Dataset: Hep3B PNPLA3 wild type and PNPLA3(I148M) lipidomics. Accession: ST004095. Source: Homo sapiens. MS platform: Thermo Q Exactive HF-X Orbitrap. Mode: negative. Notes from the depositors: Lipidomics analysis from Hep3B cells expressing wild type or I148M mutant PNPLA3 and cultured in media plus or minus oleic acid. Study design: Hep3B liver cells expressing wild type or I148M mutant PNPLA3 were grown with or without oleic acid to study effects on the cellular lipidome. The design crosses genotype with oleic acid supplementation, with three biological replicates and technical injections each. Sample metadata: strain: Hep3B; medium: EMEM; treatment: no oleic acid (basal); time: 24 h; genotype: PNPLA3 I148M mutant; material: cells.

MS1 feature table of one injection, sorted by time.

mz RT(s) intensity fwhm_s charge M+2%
1451.860 969 3.5e5 5 1 34
668.576 969 2.3e5 5 1 36
632.598 969 1.8e5 5 1 -
695.595 969 1.8e5 5 1 -
649.513 969 1.3e5 49 - -
407.169 969 7.7e4 58 - -
1519.845 969 6.2e4 5 1 -
1060.751 969 5.5e4 8 1 -
223.028 969 4.1e4 6 - -
936.671 970 2.4e5 21 1 -
792.584 970 1.7e5 5 1 -
1337.867 970 1.4e5 5 1 33
773.645 970 6.9e4 18 - -
742.632 970 6.7e4 13 - -
710.651 970 6.3e4 12 - -
1004.725 970 6.3e4 13 1 -
922.661 970 3.8e5 6 1 29
708.615 970 3.1e5 6 1 -
890.589 970 2.6e5 7 1 27
662.609 970 1.5e5 5 1 -
808.667 970 9.9e4 5 1 -
958.576 970 9.3e4 6 1 -
929.630 970 7.2e4 20 - -
844.651 970 6.8e4 8 1 -
902.610 970 6.0e4 18 - -
218.877 970 5.1e4 47 - -
1264.775 971 1.1e5 6 1 41
1150.783 972 8.4e4 6 1 -
828.576 972 4.7e4 15 - -
861.596 972 3.8e4 33 - -
660.594 973 6.4e4 5 1 -
1510.936 974 1.2e5 6 1 45
1274.796 974 1.1e5 5 1 -
752.603 974 1.0e5 5 1 -
778.640 974 7.7e4 8 - -
684.616 974 6.6e4 6 - -
764.603 975 2.7e5 6 1 18
792.614 975 4.5e4 13 - -
696.616 976 1.7e5 6 1 -
716.616 977 3.9e4 13 - -
1307.857 977 2.2e5 5 1 36
838.634 978 4.5e4 10 - -
847.647 979 5.6e4 12 1 -
900.713 979 4.6e4 5 - -
772.608 980 3.7e5 4 - -
868.688 980 3.2e5 5 1 18
830.674 980 1.2e5 5 - -
642.560 980 8.7e4 6 1 35
774.616 980 6.2e4 4 - -
606.583 980 5.8e4 8 - -
694.593 980 5.6e4 5 - -
750.587 980 5.5e4 5 - -
669.580 980 5.2e4 9 1 -
983.616 980 4.3e4 14 - -
1197.612 980 4.1e4 10 1 -
797.655 981 3.0e5 15 1 25
927.673 981 1.9e5 15 1 14
710.628 981 8.4e4 5 1 -
895.625 981 6.3e4 8 1 -
1097.859 981 5.8e4 32 - -
988.637 981 4.9e4 20 - -
778.618 982 7.8e4 4 1 -
1129.625 982 7.1e4 13 1 -
874.665 982 4.3e4 16 - -
971.656 982 4.1e4 15 - -
1034.737 983 2.9e5 6 1 24
1055.620 983 6.1e4 15 - -
993.651 984 2.4e5 19 1 -
894.619 984 1.1e5 11 - -
1051.827 984 1.0e5 6 1 32
666.605 984 7.9e4 6 - -
734.592 984 6.9e4 6 - -
920.637 984 5.7e4 12 - -
634.578 984 5.5e4 5 - -
242.994 984 5.3e4 4 - -
1102.722 984 4.9e4 5 - -
1061.638 985 1.0e5 21 1 -
850.633 986 1.8e5 8 1 27
983.840 986 1.3e5 7 1 32
812.619 987 1.7e5 11 - -
1221.819 987 8.2e4 6 1 41
779.549 987 5.0e4 4 1 -
711.560 987 4.4e4 11 - -
1044.757 987 3.9e4 6 1 -
830.608 988 2.8e5 6 1 -
1134.787 988 1.9e5 6 1 29
1316.768 988 1.9e5 4 1 28
1170.765 988 1.1e5 6 1 60
1384.755 988 7.6e4 4 1 -
539.505 988 7.3e4 121 - -
1264.752 988 5.6e4 4 1 -
1310.750 988 4.6e4 5 1 -
1197.784 988 4.3e4 4 - -
1452.744 988 3.8e4 4 - -
584.533 989 4.2e4 26 - -
760.608 990 2.6e5 6 1 -
1494.941 990 9.1e4 8 1 52
753.532 991 5.4e4 6 - -
682.595 991 4.8e4 6 - -
910.660 992 3.2e5 8 1 -
